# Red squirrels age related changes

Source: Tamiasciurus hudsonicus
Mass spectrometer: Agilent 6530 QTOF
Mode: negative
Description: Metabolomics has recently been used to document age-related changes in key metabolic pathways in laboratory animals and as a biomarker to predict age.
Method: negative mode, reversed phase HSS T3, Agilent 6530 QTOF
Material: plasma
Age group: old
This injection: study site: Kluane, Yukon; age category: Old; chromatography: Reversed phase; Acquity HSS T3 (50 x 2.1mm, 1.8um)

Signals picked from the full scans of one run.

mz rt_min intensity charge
507.274 24.70 1.9e3 -
949.727 24.70 1.9e3 1
912.557 24.70 1.8e3 -
923.699 24.70 1.8e3 -
477.305 24.70 1.6e3 -
824.559 24.70 1.5e3 -
480.314 24.70 1.4e3 -
731.532 24.70 1.4e3 -
180.899 24.70 1.3e3 -
928.595 24.70 1.3e3 -
483.274 24.71 8.2e3 1
119.036 24.71 5.5e3 -
879.594 24.71 5.0e3 -
836.556 24.71 2.4e3 -
837.570 24.71 1.7e3 -
945.713 24.71 1.6e3 -
552.269 24.71 1.4e3 -
953.726 24.71 1.3e3 1
870.452 24.72 4.9e3 1
134.888 24.72 3.7e3 -
421.228 24.72 3.2e3 -
763.558 24.72 2.6e3 -
478.298 24.72 2.3e3 1
512.283 24.72 2.2e3 -
221.946 24.72 2.1e3 -
751.540 24.72 2.1e3 -
898.569 24.72 2.1e3 -
906.599 24.72 2.0e3 -
391.288 24.72 1.9e3 -
307.195 24.72 1.6e3 -
590.448 24.72 1.5e3 -
128.950 24.73 3.0e3 -
908.571 24.73 3.0e3 1
134.865 24.73 3.0e3 -
690.512 24.73 2.8e3 -
691.531 24.73 2.7e3 -
98.939 24.73 2.4e3 -
591.460 24.73 2.3e3 1
518.290 24.73 2.1e3 1
566.251 24.73 1.6e3 -
513.283 24.73 1.4e3 -
846.552 24.75 5.2e3 1
618.523 24.75 3.9e3 1
132.868 24.75 2.4e3 -
786.561 24.75 2.4e3 1
884.563 24.77 8.1e3 -
806.550 24.78 7.3e3 1
902.522 24.78 1.3e3 -
952.551 24.78 1.3e3 1
159.948 24.79 1.4e3 -
922.580 24.80 3.4e3 1
362.947 24.80 1.3e3 -
586.500 24.81 2.1e3 1
163.897 24.81 1.5e3 -
820.554 24.82 4.2e3 -
710.513 24.82 1.7e3 1
231.932 24.82 1.7e3 -
171.945 24.82 1.5e3 -
836.578 24.83 1.9e3 1
802.578 24.84 3.3e3 -
218.953 24.84 2.0e3 -
803.568 24.84 1.9e3 -
801.609 24.85 4.3e3 -
713.553 24.86 1.6e3 1
788.578 24.87 4.8e3 1
780.552 24.90 1.4e3 -
931.723 24.91 2.9e3 1
686.512 24.91 2.4e3 1
515.290 24.92 5.1e3 1
837.649 24.92 2.0e3 -
884.534 24.92 1.3e3 -
496.286 24.93 6.9e3 1
754.540 24.93 3.0e3 1
890.525 24.93 2.4e3 1
784.515 24.93 1.5e3 1
798.548 24.94 2.5e3 1
132.939 24.94 1.3e3 -
540.317 24.95 1.9e3 1
863.554 24.95 1.6e3 -
934.534 24.95 1.3e3 1
736.529 24.95 8.8e3 -
777.604 24.95 1.6e3 -
231.932 24.96 2.2e3 -
940.551 24.97 2.1e3 1
906.585 24.98 3.4e3 1
147.926 24.98 1.8e3 -
159.947 24.98 1.6e3 -
802.563 24.98 1.6e3 -
946.579 24.99 5.1e3 1
868.566 24.99 5.1e3 1
163.897 24.99 2.2e3 -
119.909 24.99 1.7e3 -
362.945 24.99 1.4e3 1
145.926 25.00 1.6e3 -
842.592 25.00 5.0e3 1
174.954 25.00 3.9e3 -
818.579 25.00 2.9e3 1
218.955 25.00 2.3e3 -
858.533 25.00 2.2e3 -
339.200 25.00 2.1e3 -
836.578 25.00 1.6e3 1
203.972 25.00 1.5e3 -
171.946 25.00 1.3e3 -
789.610 25.01 3.7e3 -
966.566 25.01 1.7e3 1
882.593 25.01 1.3e3 -
814.596 25.02 8.4e3 1
898.580 25.02 7.8e3 1
129.936 25.02 7.6e3 -
672.579 25.02 4.4e3 1
816.581 25.02 1.8e3 -
102.945 25.02 1.5e3 -
823.563 25.03 2.3e3 -
866.590 25.03 1.5e3 1
833.586 25.04 5.3e3 -
712.530 25.04 5.2e3 1
916.537 25.04 2.0e3 -
754.543 25.05 2.3e3 1
774.543 25.05 6.7e3 1
778.542 25.05 4.0e3 1
659.489 25.05 3.0e3 -
922.579 25.05 2.8e3 1
780.555 25.05 2.5e3 -
810.540 25.05 1.5e3 1
903.599 25.06 1.5e3 1
762.543 25.13 5.0e3 1
642.568 25.15 1.7e3 1
816.558 25.15 1.6e3 1
712.529 25.15 7.8e3 1
714.539 25.18 2.2e3 -
842.467 25.18 2.1e3 1
780.556 25.20 2.4e3 1
917.544 25.20 2.2e3 1
834.569 25.20 1.4e3 -
810.530 25.21 3.4e3 1
134.892 25.21 1.9e3 -
916.537 25.23 2.8e3 -
794.566 25.23 2.6e3 -
960.549 25.23 1.5e3 -
880.607 25.24 8.6e3 1
966.564 25.24 3.0e3 1
764.574 25.24 2.6e3 1
597.305 25.24 2.4e3 -
670.566 25.24 1.7e3 1
889.559 25.24 1.5e3 -
171.945 25.24 1.5e3 -
948.598 25.24 1.5e3 1
102.943 25.25 1.7e3 -
890.546 25.25 1.5e3 -
792.554 25.25 5.3e3 1
738.542 25.25 3.8e3 1
192.928 25.25 1.6e3 -
756.554 25.26 2.1e3 1
888.562 25.27 2.9e3 -
883.538 25.28 2.7e3 -
700.529 25.29 9.1e3 1
730.540 25.29 3.3e3 1
904.541 25.29 1.4e3 -
768.553 25.30 6.9e3 1
886.575 25.30 6.4e3 1
808.564 25.30 4.5e3 1
828.578 25.30 1.4e3 1
714.546 25.30 3.5e3 1
802.582 25.32 1.8e3 -
173.957 25.33 5.8e3 -
864.612 25.33 2.8e3 1
231.931 25.33 2.5e3 -
203.972 25.33 2.1e3 -
884.542 25.33 1.6e3 -
954.564 25.33 1.5e3 1
163.898 25.34 6.6e3 -
862.593 25.34 4.0e3 1
930.573 25.34 1.3e3 1
362.946 25.35 2.9e3 -
814.597 25.35 2.8e3 1
804.576 25.35 2.8e3 -
833.557 25.35 1.5e3 -
174.954 25.36 4.0e3 -
794.542 25.36 2.2e3 -
121.905 25.36 2.0e3 -
102.933 25.36 1.8e3 -
840.606 25.36 1.5e3 -
348.952 25.36 1.5e3 -
698.594 25.36 3.2e3 1
165.895 25.36 2.8e3 -
688.566 25.36 2.3e3 1
136.894 25.36 1.6e3 -
153.869 25.36 1.5e3 -
164.918 25.36 1.4e3 -
842.537 25.37 3.5e3 1
218.955 25.37 2.6e3 -
916.553 25.37 1.8e3 -
833.528 25.38 1.6e3 -
134.864 25.38 1.5e3 -
780.567 25.39 3.0e3 1
992.580 25.39 2.6e3 1
159.949 25.40 2.1e3 -
129.936 25.41 8.8e3 -
914.568 25.41 2.0e3 1
675.477 25.41 1.6e3 1
